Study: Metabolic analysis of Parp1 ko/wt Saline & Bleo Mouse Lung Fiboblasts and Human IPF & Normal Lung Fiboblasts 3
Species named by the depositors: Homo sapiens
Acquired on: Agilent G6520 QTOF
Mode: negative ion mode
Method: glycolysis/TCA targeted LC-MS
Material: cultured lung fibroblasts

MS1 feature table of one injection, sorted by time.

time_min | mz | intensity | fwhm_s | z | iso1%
7.93 | 237.093 | 9.7e2 | 39 | - | -
7.97 | 860.542 | 2.2e3 | 26 | - | -
7.98 | 865.577 | 2.7e3 | 33 | - | -
7.98 | 856.513 | 1.1e3 | 15 | - | -
7.98 | 806.235 | 9.6e2 | 8 | - | -
7.98 | 199.169 | 8.3e2 | 31 | - | -
7.98 | 149.988 | 7.6e2 | 27 | - | -
8.00 | 421.220 | 1.6e3 | 12 | - | -
8.00 | 849.542 | 9.7e2 | 41 | - | -
8.00 | 723.500 | 7.9e2 | 7 | - | -
8.02 | 193.053 | 1.8e3 | 43 | - | -
8.03 | 894.618 | 1.2e3 | 32 | - | -
8.05 | 389.202 | 2.2e3 | 10 | - | -
8.05 | 852.574 | 1.3e3 | 24 | - | -
8.05 | 183.011 | 9.7e2 | 11 | - | -
8.07 | 139.983 | 1.2e3 | 12 | - | -
8.07 | 747.501 | 1.1e3 | 27 | - | -
8.07 | 183.007 | 7.7e2 | 23 | - | -
8.08 | 850.556 | 1.6e3 | 45 | 1 | 57
8.10 | 830.503 | 7.5e2 | 12 | 1 | 57
8.12 | 176.988 | 7.7e2 | 33 | - | -
8.13 | 820.517 | 2.3e3 | 19 | - | -
8.13 | 172.102 | 1.2e3 | 26 | - | -
8.13 | 116.970 | 1.1e3 | 14 | - | -
8.13 | 858.615 | 7.4e2 | 27 | - | -
8.15 | 868.603 | 2.9e3 | 23 | 1 | 56
8.15 | 794.535 | 1.2e3 | 20 | 1 | 50
8.17 | 870.620 | 2.6e3 | 23 | - | -
8.18 | 723.497 | 1.7e3 | 23 | 1 | 60
8.18 | 872.635 | 1.5e3 | 27 | 1 | 52
8.18 | 420.225 | 1.3e3 | 40 | - | -
8.18 | 139.984 | 9.1e2 | 16 | - | -
8.18 | 299.001 | 8.3e2 | 28 | - | -
8.20 | 826.556 | 1.8e3 | 17 | 1 | 49
8.20 | 821.523 | 1.1e3 | 25 | - | -
8.22 | 846.613 | 8.8e2 | 19 | - | -
8.23 | 796.519 | 3.0e3 | 18 | 1 | 56
8.23 | 385.246 | 1.4e3 | 35 | - | -
8.23 | 871.626 | 1.3e3 | 22 | - | -
8.23 | 269.246 | 8.0e2 | 23 | - | -
8.23 | 799.526 | 7.9e2 | 9 | - | -
8.25 | 294.067 | 1.3e3 | 7 | - | -
8.27 | 421.217 | 2.1e3 | 35 | - | -
8.27 | 347.009 | 7.9e2 | 34 | - | -
8.27 | 603.957 | 7.4e2 | 126 | - | -
8.27 | 150.934 | 7.2e2 | 47 | - | -
8.28 | 828.572 | 1.1e3 | 22 | - | -
8.28 | 172.099 | 9.8e2 | 12 | - | -
8.28 | 830.583 | 9.6e2 | 23 | 1 | 61
8.28 | 725.519 | 9.5e2 | 25 | - | -
8.32 | 845.608 | 2.6e3 | 24 | - | -
8.32 | 780.479 | 1.0e3 | 14 | - | -
8.32 | 560.150 | 9.4e2 | 35 | - | -
8.32 | 819.582 | 7.6e2 | 18 | - | -
8.33 | 800.543 | 1.6e3 | 22 | 1 | 58
8.33 | 798.527 | 1.5e3 | 17 | 1 | 42
8.33 | 116.075 | 8.5e2 | 15 | - | -
8.37 | 174.991 | 9.3e2 | 52 | - | -
8.37 | 1036.070 | 7.8e2 | 51 | - | -
8.37 | 182.014 | 7.7e2 | 21 | - | -
8.38 | 803.562 | 1.9e3 | 53 | 1 | 40
8.38 | 524.174 | 1.5e3 | 38 | - | -
8.40 | 701.510 | 1.6e3 | 17 | 1 | 44
8.40 | 772.525 | 1.6e3 | 15 | 1 | 42
8.42 | 792.554 | 1.8e3 | 20 | - | -
8.42 | 462.175 | 7.6e2 | 38 | - | -
8.42 | 797.515 | 7.4e2 | 11 | - | -
8.43 | 848.541 | 2.4e3 | 17 | 1 | 44
8.43 | 393.766 | 1.1e3 | 12 | - | -
8.47 | 744.517 | 1.1e3 | 20 | 1 | 59
8.47 | 851.555 | 9.4e2 | 9 | - | -
8.47 | 748.516 | 7.6e2 | 14 | 1 | 70
8.48 | 406.150 | 1.4e3 | 34 | - | -
8.48 | 315.193 | 7.3e2 | 17 | - | -
8.50 | 381.247 | 9.9e2 | 10 | - | -
8.50 | 771.239 | 9.0e2 | 29 | 1 | 37
8.50 | 311.165 | 7.5e2 | 9 | - | -
8.52 | 826.547 | 1.3e3 | 12 | 1 | 49
8.53 | 746.507 | 1.5e3 | 10 | - | -
8.55 | 557.133 | 9.3e2 | 26 | - | -
8.57 | 131.071 | 1.2e3 | 44 | - | -
8.60 | 341.002 | 1.9e3 | 36 | - | -
8.60 | 573.109 | 1.4e3 | 27 | 1 | 32
8.60 | 381.253 | 8.5e2 | 11 | - | -
8.60 | 343.001 | 7.9e2 | 34 | - | -
8.60 | 223.020 | 7.6e2 | 31 | - | -
8.62 | 536.155 | 1.4e3 | 27 | - | -
8.62 | 208.071 | 1.3e3 | 22 | - | -
8.62 | 145.089 | 9.7e2 | 24 | - | -
8.62 | 408.145 | 7.1e2 | 18 | - | -
8.65 | 278.151 | 7.4e2 | 17 | - | -
8.67 | 235.179 | 1.0e3 | 29 | - | -
8.67 | 306.047 | 9.7e2 | 40 | - | -
8.67 | 464.158 | 7.4e2 | 12 | - | -
8.68 | 193.055 | 1.7e3 | 28 | - | -
8.68 | 145.049 | 9.8e2 | 22 | - | -
8.68 | 303.232 | 9.4e2 | 10 | - | -
8.70 | 959.977 | 2.7e3 | 167 | - | -
8.70 | 261.059 | 2.6e3 | 16 | - | -
8.70 | 304.052 | 2.3e3 | 41 | - | -
8.70 | 706.993 | 2.1e3 | 135 | 1 | 16
8.70 | 691.975 | 2.0e3 | 112 | - | -
8.70 | 171.138 | 1.8e3 | 30 | - | -
8.70 | 941.002 | 1.6e3 | 18 | - | -
8.70 | 728.995 | 1.5e3 | 62 | - | -
8.70 | 1176.234 | 1.4e3 | 11 | - | -
8.70 | 715.970 | 1.1e3 | 7 | - | -
8.70 | 693.969 | 1.1e3 | 75 | - | -
8.70 | 99.008 | 1.0e3 | 21 | - | -
8.70 | 796.024 | 9.3e2 | 47 | - | -
8.70 | 305.249 | 8.9e2 | 16 | - | -
8.70 | 785.979 | 8.8e2 | 4 | - | -
8.70 | 188.104 | 7.6e2 | 21 | - | -
8.70 | 357.928 | 7.4e2 | 7 | - | -
8.70 | 151.049 | 7.3e2 | 19 | - | -
8.72 | 325.031 | 2.1e3 | 30 | - | -
8.72 | 515.286 | 8.8e2 | 22 | - | -
8.72 | 405.207 | 8.6e2 | 10 | - | -
8.72 | 157.085 | 8.3e2 | 9 | - | -
8.73 | 184.097 | 1.6e3 | 18 | - | -
8.73 | 331.126 | 1.5e3 | 18 | - | -
8.73 | 176.042 | 1.3e3 | 7 | - | -
8.73 | 485.122 | 9.4e2 | 17 | - | -
8.73 | 237.144 | 9.3e2 | 17 | - | -
8.73 | 804.557 | 7.3e2 | 19 | - | -
8.75 | 173.097 | 1.1e3 | 13 | - | -
8.75 | 327.029 | 8.4e2 | 32 | - | -
8.77 | 171.042 | 9.3e2 | 5 | - | -
8.77 | 380.060 | 8.6e2 | 15 | - | -
8.77 | 156.026 | 7.3e2 | 9 | - | -
8.78 | 369.226 | 2.4e3 | 29 | - | -
8.78 | 281.248 | 1.8e3 | 33 | - | -
8.78 | 279.232 | 9.8e2 | 28 | - | -
8.78 | 269.244 | 8.6e2 | 26 | - | -
8.78 | 163.040 | 8.3e2 | 35 | - | -
8.78 | 252.157 | 7.3e2 | 7 | - | -
8.80 | 1062.018 | 9.3e2 | 30 | - | -
8.80 | 189.108 | 8.6e2 | 25 | - | -
8.80 | 364.088 | 8.4e2 | 16 | - | -
8.80 | 706.458 | 8.3e2 | 17 | - | -
8.82 | 514.282 | 2.4e3 | 26 | - | -
8.82 | 253.216 | 1.5e3 | 97 | - | -
8.82 | 252.155 | 1.0e3 | 18 | - | -
8.83 | 74.025 | 1.9e3 | 16 | - | -
8.83 | 430.043 | 1.1e3 | 10 | - | -
8.83 | 706.466 | 9.2e2 | 13 | - | -
8.85 | 484.118 | 2.3e3 | 34 | - | -
8.85 | 117.055 | 2.2e3 | 26 | - | -
8.85 | 158.082 | 1.4e3 | 27 | - | -
8.85 | 181.965 | 1.3e3 | 12 | - | -
8.85 | 286.100 | 1.2e3 | 33 | - | -
8.85 | 806.491 | 9.0e2 | 25 | - | -
8.87 | 405.203 | 1.1e3 | 14 | - | -
8.87 | 414.067 | 1.1e3 | 9 | - | -
8.87 | 300.115 | 7.9e2 | 19 | - | -
8.88 | 482.119 | 3.0e3 | 36 | - | -
8.88 | 578.190 | 9.5e2 | 18 | - | -
8.88 | 804.562 | 7.7e2 | 19 | - | -
8.90 | 192.066 | 2.5e3 | 21 | - | -
8.90 | 261.057 | 1.6e3 | 21 | - | -
8.90 | 684.601 | 1.5e3 | 23 | - | -
8.90 | 311.167 | 9.4e2 | 24 | - | -
8.90 | 682.588 | 8.4e2 | 16 | - | -
8.90 | 347.009 | 7.7e2 | 9 | - | -
8.90 | 176.988 | 7.1e2 | 16 | - | -
8.92 | 381.108 | 2.6e3 | 22 | - | -
8.92 | 885.548 | 1.1e3 | 27 | 1 | 68
8.92 | 407.202 | 8.1e2 | 13 | - | -
8.92 | 747.514 | 7.7e2 | 23 | - | -
8.93 | 352.120 | 3.0e3 | 20 | - | -
8.95 | 983.998 | 1.8e3 | 89 | - | -
8.95 | 204.065 | 1.4e3 | 15 | - | -
8.95 | 631.147 | 7.9e2 | 29 | - | -
8.97 | 288.971 | 1.2e3 | 12 | - | -
8.97 | 408.148 | 1.1e3 | 22 | - | -
8.97 | 272.004 | 7.4e2 | 17 | - | -
8.98 | 221.021 | 1.4e3 | 17 | - | -
8.98 | 539.002 | 1.0e3 | 9 | - | -
8.98 | 410.127 | 8.5e2 | 15 | - | -
9.00 | 602.150 | 2.5e3 | 24 | 1 | 24
9.00 | 790.228 | 1.2e3 | 22 | - | -
9.00 | 502.051 | 1.0e3 | 6 | - | -
9.02 | 845.609 | 1.1e3 | 32 | - | -
9.02 | 347.005 | 8.5e2 | 9 | - | -
9.03 | 629.178 | 2.7e3 | 29 | 1 | 49
9.03 | 857.978 | 1.4e3 | 9 | - | -
9.03 | 977.193 | 1.3e3 | 28 | 1 | 37
9.03 | 852.178 | 1.1e3 | 19 | 1 | 41
9.03 | 394.090 | 7.4e2 | 9 | - | -
9.05 | 787.033 | 2.7e3 | 44 | 1 | 28
9.05 | 898.068 | 1.1e3 | 40 | - | -
9.05 | 1176.230 | 9.9e2 | 61 | 1 | 50
9.05 | 183.005 | 8.3e2 | 24 | - | -
9.07 | 727.163 | 1.0e3 | 21 | - | -
9.08 | 773.058 | 9.0e2 | 14 | - | -
9.08 | 1023.087 | 7.6e2 | 14 | - | -
9.12 | 127.007 | 2.1e3 | 15 | - | -
9.12 | 1031.013 | 1.1e3 | 52 | - | -
9.12 | 914.045 | 1.1e3 | 41 | - | -
9.12 | 1003.193 | 7.7e2 | 9 | - | -
9.13 | 347.001 | 1.2e3 | 8 | - | -
9.13 | 242.170 | 7.3e2 | 7 | - | -
9.15 | 896.044 | 3.1e3 | 41 | - | -
9.15 | 1102.206 | 1.0e3 | 34 | 1 | 46
9.17 | 978.975 | 8.8e2 | 43 | - | -
9.17 | 1034.993 | 7.2e2 | 16 | - | -
9.18 | 995.024 | 1.1e3 | 37 | - | -
9.18 | 1144.098 | 7.3e2 | 29 | - | -
9.20 | 874.590 | 1.4e3 | 19 | 1 | 71
9.20 | 252.022 | 9.0e2 | 14 | - | -
9.20 | 269.247 | 7.1e2 | 21 | - | -
9.22 | 627.062 | 1.4e3 | 29 | - | -
9.22 | 938.596 | 8.0e2 | 22 | - | -
9.22 | 261.061 | 8.0e2 | 11 | - | -
9.22 | 1022.073 | 7.3e2 | 9 | - | -
9.23 | 1189.127 | 2.4e3 | 21 | - | -
9.23 | 299.003 | 9.7e2 | 59 | - | -
9.25 | 936.601 | 1.6e3 | 23 | 2 | 64
9.27 | 503.044 | 1.6e3 | 30 | - | -
9.28 | 1003.105 | 2.0e3 | 25 | 1 | 37
9.28 | 628.057 | 1.0e3 | 28 | - | -
9.30 | 376.033 | 1.4e3 | 24 | - | -
9.30 | 791.554 | 7.4e2 | 15 | - | -
9.32 | 753.073 | 2.7e3 | 28 | 1 | 22
9.32 | 1190.132 | 1.1e3 | 22 | - | -
9.32 | 938.100 | 9.1e2 | 20 | - | -
9.32 | 1197.616 | 9.0e2 | 14 | 2 | 81
9.32 | 1000.597 | 7.5e2 | 9 | - | -
9.33 | 1189.626 | 1.9e3 | 19 | 1 | 32
9.33 | 1162.080 | 1.1e3 | 33 | - | -
9.33 | 375.039 | 8.9e2 | 17 | - | -
9.33 | 129.089 | 7.5e2 | 12 | - | -
9.33 | 106.980 | 7.2e2 | 21 | - | -
9.35 | 1023.084 | 7.8e2 | 23 | - | -
9.37 | 1037.067 | 1.3e3 | 41 | - | -
9.37 | 1146.106 | 1.2e3 | 33 | - | -
9.38 | 1039.060 | 7.7e2 | 39 | - | -
9.40 | 121.030 | 2.4e3 | 29 | - | -
9.40 | 1021.089 | 1.5e3 | 38 | - | -
9.40 | 171.101 | 1.0e3 | 34 | - | -
9.42 | 375.034 | 7.9e2 | 11 | - | -
9.43 | 284.269 | 1.1e3 | 8 | - | -
9.43 | 376.035 | 8.5e2 | 9 | - | -
9.43 | 773.054 | 8.1e2 | 16 | - | -
9.45 | 771.060 | 2.7e3 | 42 | - | -
9.45 | 977.190 | 8.8e2 | 11 | - | -
9.47 | 896.059 | 2.7e3 | 13 | 1 | 28
9.47 | 912.048 | 2.4e3 | 41 | 1 | 26
9.47 | 789.031 | 1.3e3 | 43 | - | -
9.47 | 852.179 | 7.7e2 | 18 | - | -
9.48 | 158.084 | 7.5e2 | 10 | - | -
9.53 | 299.101 | 1.1e3 | 32 | - | -
9.55 | 790.225 | 1.8e3 | 62 | - | -
9.55 | 647.157 | 1.3e3 | 28 | - | -
9.55 | 662.018 | 1.1e3 | 28 | - | -
9.55 | 646.046 | 1.1e3 | 48 | - | -
9.55 | 809.010 | 7.8e2 | 24 | - | -
9.57 | 316.114 | 9.2e2 | 38 | - | -
9.57 | 144.066 | 8.2e2 | 19 | - | -
9.58 | 152.002 | 1.9e3 | 18 | - | -
9.58 | 174.991 | 9.5e2 | 52 | - | -
9.58 | 223.020 | 9.5e2 | 43 | - | -
9.58 | 167.020 | 7.7e2 | 18 | - | -
9.60 | 179.053 | 9.1e2 | 31 | - | -
9.60 | 242.079 | 8.0e2 | 12 | - | -
9.60 | 791.553 | 7.6e2 | 45 | 1 | 51
9.62 | 196.027 | 1.3e3 | 25 | - | -
9.63 | 407.201 | 1.9e3 | 33 | - | -
9.63 | 288.975 | 1.2e3 | 74 | - | -
9.63 | 193.055 | 1.0e3 | 22 | - | -
9.63 | 135.034 | 1.0e3 | 34 | - | -
9.65 | 74.025 | 2.1e3 | 25 | - | -
9.65 | 305.027 | 1.0e3 | 13 | - | -
9.67 | 193.051 | 1.5e3 | 24 | - | -
9.67 | 273.001 | 1.1e3 | 21 | - | -
9.67 | 539.135 | 1.1e3 | 42 | - | -
9.67 | 172.957 | 9.6e2 | 29 | - | -
9.67 | 558.987 | 8.2e2 | 23 | - | -
9.68 | 433.974 | 7.7e2 | 11 | - | -
9.68 | 303.231 | 7.5e2 | 29 | - | -
9.68 | 1008.016 | 7.3e2 | 10 | - | -
9.70 | 470.102 | 1.7e3 | 47 | - | -
9.70 | 235.177 | 8.8e2 | 19 | - | -
9.70 | 347.013 | 7.4e2 | 13 | - | -
9.72 | 253.218 | 1.0e3 | 21 | - | -
9.75 | 785.979 | 2.7e3 | 6 | - | -
9.75 | 261.060 | 1.4e3 | 22 | - | -
9.75 | 135.032 | 1.0e3 | 11 | - | -
9.75 | 203.023 | 7.9e2 | 7 | - | -
9.77 | 468.103 | 2.7e3 | 51 | - | -
9.77 | 129.091 | 9.0e2 | 63 | - | -
9.77 | 197.937 | 7.2e2 | 23 | - | -
9.78 | 171.137 | 1.8e3 | 37 | - | -
9.78 | 305.018 | 1.2e3 | 12 | - | -
9.78 | 958.232 | 1.1e3 | 7 | - | -
9.78 | 299.002 | 1.0e3 | 56 | - | -
9.78 | 134.051 | 8.3e2 | 28 | - | -
9.78 | 1046.003 | 7.5e2 | 31 | - | -
9.82 | 223.018 | 1.0e3 | 12 | - | -
9.83 | 130.087 | 8.5e2 | 66 | - | -
9.83 | 273.000 | 8.3e2 | 20 | - | -
9.87 | 136.890 | 1.5e3 | 46 | - | -
9.90 | 292.059 | 2.3e3 | 21 | - | -
9.92 | 227.066 | 1.1e3 | 17 | - | -
9.93 | 308.032 | 1.9e3 | 25 | - | -
9.93 | 109.040 | 1.6e3 | 24 | - | -
9.93 | 167.035 | 7.6e2 | 10 | - | -
9.95 | 171.138 | 1.4e3 | 10 | - | -
9.95 | 222.134 | 1.1e3 | 42 | - | -
9.97 | 264.108 | 7.5e2 | 6 | - | -
9.97 | 251.016 | 7.3e2 | 6 | - | -
9.98 | 313.115 | 1.4e3 | 22 | - | -
10.00 | 281.247 | 1.6e3 | 67 | 1 | 20
10.00 | 284.266 | 1.3e3 | 75 | - | -
10.02 | 329.089 | 9.9e2 | 25 | - | -
10.02 | 208.069 | 8.2e2 | 50 | - | -
10.05 | 490.149 | 8.3e2 | 26 | - | -
10.05 | 271.079 | 8.1e2 | 8 | - | -
10.05 | 220.991 | 7.2e2 | 8 | - | -
10.07 | 203.019 | 2.3e3 | 25 | - | -
10.07 | 193.054 | 1.2e3 | 28 | - | -
10.07 | 205.018 | 9.3e2 | 20 | - | -
10.07 | 269.249 | 8.1e2 | 14 | - | -
10.12 | 813.543 | 1.1e3 | 37 | - | -
10.13 | 176.044 | 1.2e3 | 33 | - | -
10.13 | 305.023 | 1.1e3 | 19 | - | -
10.15 | 181.965 | 2.1e3 | 35 | - | -
10.15 | 183.962 | 8.8e2 | 27 | - | -
10.15 | 366.137 | 7.9e2 | 22 | - | -
10.15 | 152.000 | 7.9e2 | 7 | - | -
10.17 | 218.993 | 1.0e3 | 25 | - | -
10.17 | 197.939 | 1.0e3 | 27 | - | -
10.18 | 665.207 | 7.9e2 | 11 | - | -
10.20 | 365.134 | 2.5e3 | 28 | - | -
10.20 | 248.042 | 1.1e3 | 11 | - | -
10.20 | 196.026 | 7.1e2 | 11 | - | -
10.23 | 885.545 | 8.0e2 | 20 | 1 | 49
10.23 | 332.057 | 7.7e2 | 19 | - | -
10.25 | 157.124 | 1.8e3 | 10 | - | -
10.25 | 470.104 | 1.5e3 | 38 | - | -
10.27 | 292.066 | 1.4e3 | 8 | - | -
10.27 | 193.051 | 8.5e2 | 7 | - | -
10.28 | 381.111 | 7.1e2 | 12 | - | -
10.30 | 297.098 | 2.5e3 | 22 | - | -
10.30 | 608.393 | 8.5e2 | 18 | - | -
10.30 | 757.935 | 7.6e2 | 14 | - | -
10.32 | 284.268 | 1.1e3 | 36 | - | -
10.32 | 171.102 | 9.0e2 | 22 | - | -
10.33 | 215.030 | 1.1e3 | 6 | - | -
10.33 | 285.104 | 1.1e3 | 19 | - | -
10.33 | 193.054 | 9.7e2 | 6 | - | -
10.33 | 758.416 | 7.6e2 | 17 | - | -
10.35 | 339.036 | 1.0e3 | 16 | - | -
10.37 | 775.899 | 1.5e3 | 21 | 2 | 81
10.37 | 281.249 | 1.2e3 | 16 | - | -
10.37 | 311.166 | 9.1e2 | 22 | - | -
10.38 | 263.056 | 1.6e3 | 16 | - | -
10.38 | 1062.016 | 1.2e3 | 87 | - | -
10.38 | 136.892 | 1.0e3 | 35 | - | -
10.38 | 325.103 | 8.6e2 | 23 | - | -
10.38 | 370.232 | 7.1e2 | 15 | - | -
10.40 | 183.964 | 9.3e2 | 12 | - | -
10.42 | 345.091 | 1.1e3 | 8 | - | -
10.42 | 227.200 | 9.6e2 | 28 | - | -
10.43 | 811.531 | 1.3e3 | 26 | - | -
10.43 | 747.511 | 8.1e2 | 29 | 1 | 68
10.43 | 341.027 | 7.7e2 | 12 | - | -
10.45 | 264.107 | 1.7e3 | 26 | - | -
10.45 | 325.018 | 1.4e3 | 14 | - | -
10.47 | 115.076 | 1.0e3 | 13 | - | -
10.47 | 877.937 | 8.3e2 | 5 | 1 | 59
10.47 | 311.171 | 7.3e2 | 7 | - | -
10.48 | 204.065 | 1.1e3 | 21 | - | -
10.48 | 210.935 | 7.9e2 | 11 | - | -
10.50 | 261.131 | 2.0e3 | 25 | - | -
10.50 | 305.032 | 9.7e2 | 34 | - | -
10.50 | 173.008 | 7.7e2 | 16 | - | -
10.52 | 227.112 | 1.3e3 | 19 | - | -
10.53 | 303.051 | 1.4e3 | 25 | - | -
10.53 | 187.100 | 8.2e2 | 21 | - | -
10.53 | 878.444 | 8.0e2 | 25 | - | -
10.55 | 274.050 | 1.9e3 | 25 | - | -
10.55 | 242.079 | 1.8e3 | 16 | - | -
10.55 | 377.018 | 9.9e2 | 19 | - | -
10.58 | 261.135 | 1.6e3 | 7 | - | -
10.58 | 195.032 | 1.4e3 | 33 | - | -
10.58 | 281.248 | 1.2e3 | 16 | 1 | 27
10.58 | 465.103 | 1.2e3 | 22 | - | -
10.58 | 877.439 | 1.1e3 | 18 | 2 | 94
10.58 | 395.100 | 7.4e2 | 41 | - | -
10.60 | 387.201 | 7.3e2 | 24 | - | -
10.60 | 285.100 | 7.1e2 | 12 | - | -
10.62 | 339.054 | 1.9e3 | 11 | - | -
10.62 | 551.246 | 1.9e3 | 24 | - | -
10.62 | 345.088 | 1.4e3 | 44 | - | -
10.63 | 684.602 | 1.3e3 | 56 | - | -
10.63 | 388.132 | 8.3e2 | 34 | - | -
10.63 | 223.027 | 7.7e2 | 38 | - | -
10.63 | 277.050 | 7.6e2 | 23 | - | -
10.63 | 276.048 | 7.3e2 | 35 | - | -
